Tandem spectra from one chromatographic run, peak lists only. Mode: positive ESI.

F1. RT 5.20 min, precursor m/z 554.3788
strong (>30%): 554.3720
medium (5-30%): 161.1123 413.2619 443.2896 551.3351 552.3618
weak (<5%): 331.1503 414.2844 495.2918 498.2469 514.2988 516.1914 551.6320 552.4992

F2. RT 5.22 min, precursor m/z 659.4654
strong (>30%): 246.1513 274.1470 292.1559 293.1595 486.2829 546.3034 598.4088 599.4120
medium (5-30%): 228.1405 310.1670 314.1340 426.2623 487.2870 538.3909

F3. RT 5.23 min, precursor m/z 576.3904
strong (>30%): 572.3895 573.3929
medium (5-30%): 460.2648 461.2683 513.3726 574.3948
weak (<5%): 248.1308 266.1412 267.1417 400.2452 401.2454 512.3704 514.3735 576.3862

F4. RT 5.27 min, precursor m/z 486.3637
strong (>30%): 486.3564
medium (5-30%): 374.2304 375.2338
weak (<5%): 262.1065 376.2394 482.2942 483.2881

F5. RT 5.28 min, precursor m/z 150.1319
strong (>30%): 135.1050 150.1297
medium (5-30%): 134.0971 136.1100
weak (<5%): 120.0824 122.0990

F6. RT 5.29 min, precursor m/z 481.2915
strong (>30%): 374.2240 413.2583 479.3625
medium (5-30%): 168.1435 176.1094 222.1066 255.1599 320.2560 360.9539 437.2774 439.3176 441.2921 445.3067 478.3391

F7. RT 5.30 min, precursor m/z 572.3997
strong (>30%): 150.1278 248.1276 400.2465 460.2646 512.3718
medium (5-30%): 174.1306 202.1230 230.1195 266.1358 288.1217 513.3790 514.3822 569.3044 569.4069

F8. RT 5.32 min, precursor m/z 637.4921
strong (>30%): 313.1796 397.2722
medium (5-30%): 150.1295 263.2005 314.1826 315.1805 353.2060 398.2748 635.3970
weak (<5%): 212.1259 269.1544 347.3013 399.2758 603.8887

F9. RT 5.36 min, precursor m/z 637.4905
strong (>30%): 150.1288 313.1817 397.2766 637.4816
medium (5-30%): 151.1332 314.1869 315.1847 398.2815 399.2746
weak (<5%): 158.9687 226.9493 263.1988 347.2809 509.3350

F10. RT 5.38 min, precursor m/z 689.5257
strong (>30%): 689.5159
weak (<5%): 150.1266 223.1065 386.2136 408.1835 486.3585 498.3253 610.4637 632.4443 647.4891 660.4898 665.8841 685.9636 686.4235

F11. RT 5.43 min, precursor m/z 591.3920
strong (>30%): 213.0788 479.2620 533.3815 591.3878
medium (5-30%): 211.0641 286.1871 367.1396 419.2385 421.2527 422.2529 477.3138 480.2639 481.2755 531.3725

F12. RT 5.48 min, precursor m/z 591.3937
strong (>30%): 531.3594 591.3861
medium (5-30%): 150.1266 211.0598 288.1987 289.1969 307.1161 335.2206 419.2343 474.3011 475.2993 479.2592 533.3757 589.4129

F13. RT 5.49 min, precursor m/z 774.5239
strong (>30%): 714.4964 772.4992 774.5125
medium (5-30%): 150.1292 259.0993 277.1066 295.1230 316.1564 337.1276 542.3439 600.3509 602.3593 712.4618 771.5342

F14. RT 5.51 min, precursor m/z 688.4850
strong (>30%): 251.0914 308.1529 404.2001 516.3260 576.3542 628.4519 629.4541 631.4154 686.4601
medium (5-30%): 459.2699 517.3300 519.2903 626.4293 632.4189

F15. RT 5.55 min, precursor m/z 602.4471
strong (>30%): 490.3123 602.4384
medium (5-30%): 207.0646 225.0770 321.1335 378.1918 433.2563 488.2964 489.3086 491.3170 493.2785 545.3810 546.3807 600.4215

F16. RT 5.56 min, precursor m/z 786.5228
strong (>30%): 726.4938 786.5134
medium (5-30%): 272.1650 282.1506 300.1602 301.1598 318.1723 346.1683 442.2178 554.3450 614.3682 615.3793 666.4681 727.5075

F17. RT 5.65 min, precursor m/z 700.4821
strong (>30%): 459.3176 700.4756
medium (5-30%): 320.1597 321.1513 375.1930 416.2145 460.3230 528.3260 584.4034 588.3384 589.3824 590.3860 640.4627 641.4611

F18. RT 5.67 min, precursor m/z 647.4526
strong (>30%): 647.4482
medium (5-30%): 405.1924 423.1977 535.3260 536.3328
weak (<5%): 212.1208 311.0763 424.1953 469.3682 491.3569 517.3043 537.3273 538.3394 644.4249

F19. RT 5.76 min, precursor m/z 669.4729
strong (>30%): 669.4685
weak (<5%): 337.2168 469.3311 508.3343 556.4048 647.7853 648.1423 666.2054 666.4839 667.5330

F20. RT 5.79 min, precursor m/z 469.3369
strong (>30%): 467.3756
medium (5-30%): 329.1750 466.3480 467.2233

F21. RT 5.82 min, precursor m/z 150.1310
strong (>30%): 135.1051 150.1286
medium (5-30%): 134.0964 136.1085
weak (<5%): 120.0811 122.0970

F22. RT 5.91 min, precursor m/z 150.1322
strong (>30%): 135.1057 150.1291
medium (5-30%): 134.0977 136.1078
weak (<5%): 120.0830

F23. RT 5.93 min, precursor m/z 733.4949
strong (>30%): 279.0902 561.3397 673.4644 733.4850
medium (5-30%): 189.0921 233.0847 261.0761 297.0999 335.2194 449.2055 562.3379 674.4702 730.5114 731.5298

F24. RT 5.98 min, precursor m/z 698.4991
strong (>30%): 698.4919
medium (5-30%): 164.1423 569.3786 570.3882
weak (<5%): 153.1287 165.1445 553.3877

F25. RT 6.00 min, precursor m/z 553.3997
strong (>30%): 313.1826
medium (5-30%): 263.2004 314.1862 315.1817
weak (<5%): 312.1746

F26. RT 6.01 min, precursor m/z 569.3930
strong (>30%): 401.1946
medium (5-30%): 283.2666 329.1773 402.1946 567.4714

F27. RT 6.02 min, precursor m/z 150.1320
strong (>30%): 135.1042 150.1282
medium (5-30%): 134.0973 136.1073
weak (<5%): 120.0792

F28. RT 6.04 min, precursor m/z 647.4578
strong (>30%): 535.3210 536.3245
medium (5-30%): 286.1413 423.1993 425.2137 461.2454 479.2523 537.3309 591.3816
weak (<5%): 195.0634 213.0803 405.1885 424.2035 538.3330

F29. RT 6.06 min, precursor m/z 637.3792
strong (>30%): 569.3824 570.3891
medium (5-30%): 313.1688 569.9308 571.3901 634.4815 635.4838

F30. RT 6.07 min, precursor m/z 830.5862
strong (>30%): 150.1276 277.1065 288.1624 295.1160 306.1698 332.1503 374.1716 486.2794 598.4000 599.4089 658.4272 710.5388 770.5496 828.5704

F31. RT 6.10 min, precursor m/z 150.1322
strong (>30%): 135.1049 150.1285
medium (5-30%): 134.0965 136.1073
weak (<5%): 120.0807

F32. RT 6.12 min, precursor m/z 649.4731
strong (>30%): 647.4398
medium (5-30%): 213.0719 363.1720 423.1895 475.2985 477.3080 535.3177 536.3260 537.3259 587.4147 589.4422
weak (<5%): 229.0683 424.1925 476.2899

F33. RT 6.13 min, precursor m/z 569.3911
strong (>30%): 226.9513 313.1853 327.2040 401.1891 566.3605 566.5972 567.4072

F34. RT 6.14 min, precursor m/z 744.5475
strong (>30%): 212.1154 251.0940 269.1033 460.2708 463.2303 570.3744 572.3895 575.3548 630.3847 632.4036 684.5164 685.5223 687.4769 742.5142

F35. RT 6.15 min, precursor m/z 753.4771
strong (>30%): 401.1230 457.1898 497.2674 513.2535 514.2593 549.3556 585.2681 586.2739 587.2498 750.5412 751.5515

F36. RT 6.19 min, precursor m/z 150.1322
strong (>30%): 135.1056 150.1294
medium (5-30%): 134.0967 136.1077
weak (<5%): 120.0795

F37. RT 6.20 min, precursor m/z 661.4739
strong (>30%): 661.4644
medium (5-30%): 225.0779 377.1952 437.2127 489.3170 549.3401 550.3411 601.4395 658.4974
weak (<5%): 438.2200 490.3237 546.3738 602.4464 659.5118

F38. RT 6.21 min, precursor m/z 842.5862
strong (>30%): 346.1654 842.5748
medium (5-30%): 282.1485 300.1578 305.1445 318.1699 498.2834 610.4042 611.4114 670.4229 671.4379 730.4421 782.5530 783.5627

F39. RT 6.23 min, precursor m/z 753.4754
strong (>30%): 753.4663
medium (5-30%): 302.1492 320.1507 360.1450 472.2632 584.3951 644.4102 696.5146
weak (<5%): 150.1295 229.1344 284.1216 585.2742 750.5270 751.5380

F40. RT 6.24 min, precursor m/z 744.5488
strong (>30%): 251.0948 742.5222 744.5407
medium (5-30%): 205.0824 233.0809 269.1013 319.1819 575.3558 631.3889 633.4190 684.5154 685.5094 687.4772 688.4877

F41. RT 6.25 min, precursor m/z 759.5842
strong (>30%): 320.1506 472.2669 584.3891 696.5112 756.5355 757.5390 759.5748
medium (5-30%): 321.1567 473.2673 535.3192 585.3978 644.4163 647.4481 697.5115

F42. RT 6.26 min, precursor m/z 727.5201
strong (>30%): 661.4633 662.4624 724.8385 725.1774 725.5016 727.5099
medium (5-30%): 150.1303 658.5011 659.5141 663.4796 685.4271 686.4340 720.2966 725.8447

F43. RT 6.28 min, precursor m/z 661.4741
strong (>30%): 225.0771 489.3147 549.3389 601.4420 602.4456 658.4958 659.5048
medium (5-30%): 179.0699 207.0685 377.1924 434.2545 546.3729 547.3806 550.3412

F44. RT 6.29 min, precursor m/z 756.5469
strong (>30%): 320.1520 472.2616 584.3890 585.3853 644.4105 696.5138
medium (5-30%): 274.1454 360.1374 501.3172 645.4133 647.4388 697.5203 753.4628 754.4696

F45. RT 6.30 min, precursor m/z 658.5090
strong (>30%): 225.0780 489.3172 546.3744 549.3286 601.4426
medium (5-30%): 197.0878 207.0697 377.2013 378.1862 434.2506 437.2060 547.3842 550.3331 656.4824

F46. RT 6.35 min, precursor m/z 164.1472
strong (>30%): 164.1449
medium (5-30%): 134.0943 135.1023 146.0962 147.0960 149.1194

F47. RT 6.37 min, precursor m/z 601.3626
strong (>30%): 601.3539
weak (<5%): 150.1295 299.2184 312.1910 329.1754 433.1702 537.3899 538.3964 599.5294

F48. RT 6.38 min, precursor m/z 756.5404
strong (>30%): 150.1270 584.3900 647.4438 696.5121
medium (5-30%): 274.1393 320.1469 472.2625 473.2614 532.2792 535.3235 585.3837 644.4082 645.4132 697.5164

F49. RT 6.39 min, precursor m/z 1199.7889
strong (>30%): 899.5966 921.5853 922.5833 1197.7483
medium (5-30%): 219.1758 259.1633 703.4174 897.5783 900.5989 901.5917 919.5685 923.6002 974.9287 1141.9487

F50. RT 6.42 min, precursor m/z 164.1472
strong (>30%): 134.0981 135.1043 136.1068
medium (5-30%): 120.0754 149.1151 162.1304

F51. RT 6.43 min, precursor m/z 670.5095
strong (>30%): 446.2456 558.3680
medium (5-30%): 316.1116 334.1233 428.2328 447.2516 559.3733 560.3763 601.3408 602.3554 666.7695 667.1156 667.7712
weak (<5%): 429.2317

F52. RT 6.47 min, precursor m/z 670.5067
strong (>30%): 558.3775 670.5006
medium (5-30%): 334.1318 446.2503 559.3834 601.3546 667.1270 667.4591
weak (<5%): 259.9410 317.1234 447.2619 602.3444 630.3817 667.7873

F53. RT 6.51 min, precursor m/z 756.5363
strong (>30%): 756.5313
medium (5-30%): 647.4490 717.4343
weak (<5%): 226.9499 752.5362

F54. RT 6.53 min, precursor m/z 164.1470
strong (>30%): 164.1444
medium (5-30%): 134.0966 135.1062 148.1129 149.1241

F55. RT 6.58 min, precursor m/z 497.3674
strong (>30%): 497.3684
medium (5-30%): 158.9683 226.9561
weak (<5%): 263.2066 329.1804 411.9304 481.4908 495.4017

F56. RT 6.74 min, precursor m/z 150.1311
strong (>30%): 135.1059 150.1300
medium (5-30%): 134.0971
weak (<5%): 120.0811 136.1079

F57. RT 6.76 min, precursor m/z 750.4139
strong (>30%): 693.3487 709.3817 710.3894 711.3843
medium (5-30%): 387.2098 653.3204 694.3574 695.3490 696.3538 712.3845
weak (<5%): 331.1515 333.0669 637.2938 654.3248

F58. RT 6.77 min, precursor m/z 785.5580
strong (>30%): 785.5571
medium (5-30%): 782.8694 783.5490 783.8787
weak (<5%): 279.0852 430.9364 782.5763 783.1945

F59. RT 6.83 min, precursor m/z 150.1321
strong (>30%): 135.1051 150.1290
medium (5-30%): 134.0972
weak (<5%): 120.0806 136.1076

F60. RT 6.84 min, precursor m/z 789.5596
strong (>30%): 279.0860 297.0927 505.2740 565.2914 617.4000 674.4491 677.4213 729.5258 730.5272 786.0452 786.5826 787.5856
medium (5-30%): 618.4099 678.4233

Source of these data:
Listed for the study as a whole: unidentified soil organisms, unidentified plant colonizing microorganisms
MS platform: micrOTOF-Q II
Preparation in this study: Swabs soaked in ethyl acetate used to sample plant surfaces and soil; extracts analysed by LC-MS on a micrOTOF-Q II.
Study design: A tomato plant grown in a garden was swabbed with ethyl acetate soaked swabs at stems, branches, leaves and surrounding soil.
Material: leaf swab
Extract: ethyl acetate
Data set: Tomato Plant 3D Swabs with controls
